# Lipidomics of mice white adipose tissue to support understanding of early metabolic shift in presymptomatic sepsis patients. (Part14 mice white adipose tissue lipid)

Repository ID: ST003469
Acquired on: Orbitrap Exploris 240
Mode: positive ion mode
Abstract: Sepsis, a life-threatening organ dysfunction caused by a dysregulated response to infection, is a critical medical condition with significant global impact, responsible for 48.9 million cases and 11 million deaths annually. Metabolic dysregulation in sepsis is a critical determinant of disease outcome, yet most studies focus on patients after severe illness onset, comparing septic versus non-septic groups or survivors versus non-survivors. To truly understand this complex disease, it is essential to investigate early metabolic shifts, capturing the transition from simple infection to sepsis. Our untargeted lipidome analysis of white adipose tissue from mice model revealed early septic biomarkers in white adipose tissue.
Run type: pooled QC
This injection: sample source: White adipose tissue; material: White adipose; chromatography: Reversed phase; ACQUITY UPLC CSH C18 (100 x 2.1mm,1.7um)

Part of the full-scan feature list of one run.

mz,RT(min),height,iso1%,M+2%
1359.878,16.92,8.4e5,181,-
904.833,16.94,1.1e6,63,31
909.789,16.94,6.0e5,65,25
930.849,16.94,5.4e5,65,-
852.802,16.95,9.4e5,55,17
878.817,16.95,8.8e5,64,-
960.895,16.95,6.2e5,62,27
880.833,17.21,6.1e5,63,22
1072.308,18.47,3.9e6,102,99
998.290,18.47,3.6e6,99,92
1146.327,18.47,3.4e6,115,-
924.271,18.47,3.3e6,86,74
1220.346,18.47,3.0e6,114,-
663.454,18.47,2.4e6,44,10
850.252,18.47,2.4e6,74,67
732.615,18.47,1.6e6,-,-
488.301,18.47,1.4e6,-,-
680.481,18.47,1.4e6,47,-
776.233,18.47,1.3e6,66,53
1188.375,18.47,1.2e6,96,-
966.318,18.47,8.7e5,-,-
722.529,18.47,6.4e5,57,-
710.396,18.47,6.2e5,36,-
788.677,18.47,6.2e5,-,-
764.575,18.47,5.5e5,53,-
228.105,20.69,8.0e5,-,-
388.394,20.99,3.4e6,30,-
360.363,20.99,1.7e6,28,2
488.301,21.00,7.7e5,-,-
295.957,21.00,7.1e5,8,-
226.952,21.03,1.4e6,4,-
497.480,21.03,7.7e5,62,-
430.914,21.03,6.2e5,-,-
288.922,21.04,8.3e5,-,-
